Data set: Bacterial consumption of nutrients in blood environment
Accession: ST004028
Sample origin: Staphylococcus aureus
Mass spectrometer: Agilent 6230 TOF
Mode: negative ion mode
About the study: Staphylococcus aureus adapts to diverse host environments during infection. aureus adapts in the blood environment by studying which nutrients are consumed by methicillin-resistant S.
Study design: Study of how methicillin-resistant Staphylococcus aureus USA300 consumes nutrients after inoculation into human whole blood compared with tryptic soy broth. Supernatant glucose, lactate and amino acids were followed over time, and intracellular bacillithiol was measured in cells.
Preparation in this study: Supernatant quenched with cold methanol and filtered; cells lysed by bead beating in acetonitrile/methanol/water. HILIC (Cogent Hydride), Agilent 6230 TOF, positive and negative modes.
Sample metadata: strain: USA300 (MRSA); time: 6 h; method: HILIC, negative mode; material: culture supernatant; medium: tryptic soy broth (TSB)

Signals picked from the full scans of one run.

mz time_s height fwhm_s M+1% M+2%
213.007 96 7.0e4 9 - -
197.012 96 6.8e4 11 - -
440.122 96 5.0e4 4 - -
237.984 97 4.3e5 15 - -
135.970 97 3.1e5 14 - -
597.180 97 2.9e5 5 26 -
155.010 97 2.8e5 12 5 35
525.161 97 2.0e5 5 26 8
419.067 97 2.0e5 7 15 -
348.132 97 1.7e5 6 17 33
454.122 97 1.5e5 8 - -
244.022 97 8.8e4 6 - -
522.192 97 8.0e4 6 - -
180.981 97 7.6e4 10 - -
426.103 98 1.9e5 5 - -
410.132 98 1.7e5 6 20 -
247.022 98 9.1e4 5 - -
541.155 98 8.9e4 7 - -
423.057 98 8.0e4 4 - -
321.018 98 7.1e4 6 - -
307.006 99 8.0e5 7 8 -
134.891 99 6.8e5 12 10 35
322.975 99 1.8e5 6 9 -
210.913 99 1.5e5 6 - -
210.958 99 7.0e4 8 - -
78.959 99 6.4e4 13 - -
508.112 99 6.2e4 5 - -
178.840 99 5.8e4 6 - -
412.881 99 5.2e4 6 - -
132.945 100 6.1e5 10 - -
194.945 100 6.0e5 7 - -
292.922 100 4.0e5 6 - -
61.988 100 3.8e5 14 - -
557.132 100 3.0e5 7 24 11
134.939 100 2.5e5 10 - -
261.064 100 7.5e4 10 - -
453.031 101 1.3e5 6 13 -
439.016 101 9.1e4 6 - -
396.115 101 6.3e4 10 - -
355.054 102 7.6e5 7 13 -
341.039 102 5.0e5 6 12 -
453.094 102 9.0e4 6 - -
371.024 102 7.4e4 6 17 -
263.017 102 7.2e4 8 - -
440.138 102 6.7e4 6 - -
467.114 102 6.3e4 7 - -
459.157 102 5.6e4 14 - -
686.175 103 7.6e4 8 31 15
484.098 103 7.1e4 7 - -
1055.881 103 5.2e4 14 - -
501.147 104 2.8e5 6 23 -
487.131 104 1.6e5 6 24 -
515.162 104 1.1e5 6 27 -
313.018 104 7.7e4 4 - -
427.078 104 6.9e4 4 - -
477.210 104 6.7e4 7 - -
243.061 105 1.1e6 8 12 2
257.077 105 9.4e5 7 12 2
378.143 105 1.4e5 7 - -
369.068 105 1.1e5 7 - -
588.198 105 1.1e5 7 30 -
168.989 105 7.5e4 4 - -
463.194 105 6.0e4 7 41 -
586.234 105 5.9e4 6 35 -
165.039 106 1.8e5 8 7 -
291.097 106 8.6e4 4 - -
267.073 106 8.4e4 6 - -
345.102 106 6.9e4 5 - -
572.220 106 6.9e4 5 30 -
386.119 106 5.5e4 5 - -
80.974 107 6.4e6 16 1 35
134.865 107 1.6e6 8 - -
235.048 107 1.6e6 6 11 38
955.972 107 9.4e5 26 20 35
199.071 107 7.9e5 6 - -
399.151 107 7.3e5 4 20 -
364.127 107 6.8e5 6 26 39
379.135 107 6.4e5 5 21 -
334.116 107 2.7e5 6 21 36
359.118 107 2.3e5 6 17 -
169.833 107 1.4e5 10 - -
197.806 107 1.3e5 7 - -
528.229 107 1.0e5 4 - -
167.835 107 1.0e5 10 - -
195.809 107 9.8e4 7 - -
92.927 107 9.7e4 7 - -
253.058 107 8.4e4 6 - -
200.078 107 7.9e4 5 - -
320.100 107 7.7e4 4 - -
199.804 107 6.7e4 7 - -
94.924 107 6.7e4 6 - -
498.219 107 6.5e4 5 - -
328.149 107 6.5e4 7 - -
185.021 107 6.0e4 15 - -
217.079 107 5.4e4 6 - -
132.867 108 1.4e6 8 - -
179.055 108 1.1e6 6 8 1
170.832 108 8.5e5 4 - -
136.863 108 6.2e5 7 - -
168.835 108 5.5e5 4 - -
215.032 108 2.0e5 6 8 38
171.830 108 1.2e5 7 - -
138.859 108 8.0e4 10 - -
602.209 108 6.1e4 5 - -
311.054 109 2.2e5 4 - -
94.980 109 5.5e4 3 - -
402.994 110 8.6e5 4 - -
225.006 110 5.0e5 4 - -
505.097 110 2.7e5 3 - -
305.018 110 2.6e5 3 - -
291.038 110 1.8e5 3 - -
634.175 110 1.7e5 3 28 -
549.087 110 1.4e5 4 22 -
208.952 110 1.4e5 3 - -
322.984 110 1.4e5 3 - -
813.254 110 1.2e5 4 34 -
319.043 110 1.2e5 4 - -
110.975 110 9.8e4 3 - -
563.101 110 8.6e4 3 - -
405.069 110 7.4e4 4 - -
900.287 110 6.2e4 4 37 -
1080.355 110 6.0e4 3 - -
297.048 111 4.7e5 6 10 -
395.025 111 2.9e5 4 - -
341.039 111 1.8e5 5 13 -
236.956 111 1.3e5 4 - -
500.971 111 1.2e5 4 - -
484.097 111 6.8e4 5 - -
277.032 112 5.8e5 9 8 5
144.922 112 3.1e5 11 13 5
426.125 112 2.9e5 6 19 5
774.330 112 1.1e5 11 43 12
264.950 112 7.4e4 11 - -
263.016 112 5.8e4 8 - -
872.307 113 2.5e5 8 44 13
524.103 113 1.4e5 6 - -
325.042 113 5.1e4 6 14 -
307.006 114 2.7e5 11 8 -
375.009 114 8.1e4 8 - -
112.936 115 2.1e5 13 - -
327.059 116 5.7e5 9 11 -
425.036 116 4.9e5 9 - -
229.081 116 9.0e4 9 13 -
293.020 117 3.0e5 6 - -
453.197 117 1.4e5 9 24 5
196.893 117 8.7e4 12 - -
700.172 117 8.6e4 16 27 9
412.104 117 7.0e4 9 - -
671.135 117 5.1e4 10 - -
456.101 117 5.1e4 10 - -
551.176 118 1.4e6 10 26 6
907.404 118 5.6e4 8 50 17
1005.381 119 5.2e4 9 51 16
649.152 120 2.7e5 12 24 7
769.110 120 1.2e5 13 26 8
210.913 120 1.1e5 17 - -
867.087 121 7.6e4 16 27 12
313.043 123 3.1e5 15 11 -
411.020 124 4.9e5 14 11 3
508.997 127 6.6e4 14 - -
412.881 133 2.5e5 41 - -
510.858 133 2.0e5 34 - -
512.823 133 1.3e5 30 7 9
488.876 133 1.2e5 32 - -
610.799 133 1.1e5 29 7 8
452.105 135 8.6e4 13 - -
550.083 136 5.4e4 12 - -
592.237 137 1.2e5 10 28 6
690.214 137 1.1e5 10 27 8
292.922 139 7.9e6 41 1 3
142.974 139 5.4e5 86 - -
96.969 142 1.1e6 76 - -
591.146 142 1.4e5 10 24 6
493.169 143 1.8e5 11 22 5
917.401 147 6.3e4 14 44 15
819.424 147 5.8e4 14 49 15
390.899 148 9.5e5 36 - -
78.959 148 1.9e5 50 - -
753.234 148 1.5e5 20 - -
176.934 148 1.0e5 51 - -
194.945 151 4.2e6 44 - -
728.794 151 6.5e4 32 - -
754.237 151 5.4e4 20 27 7
196.948 152 7.7e4 48 - -
277.032 154 8.9e5 12 8 3
225.060 154 1.4e5 13 10 -
630.817 154 9.5e4 24 - -
414.091 155 6.4e4 15 16 -
314.904 155 5.8e4 45 - -
215.031 156 2.4e5 11 8 33
438.031 156 1.4e5 14 - -
307.006 157 9.0e4 19 9 5
340.054 158 1.4e5 15 13 4
614.206 158 1.2e5 12 26 7
224.865 159 5.1e4 36 - -
196.893 161 1.2e5 22 - -
209.029 161 5.4e4 50 - -
452.047 162 3.5e5 15 14 -
112.936 164 2.2e5 38 - -
210.960 165 8.0e4 89 - -
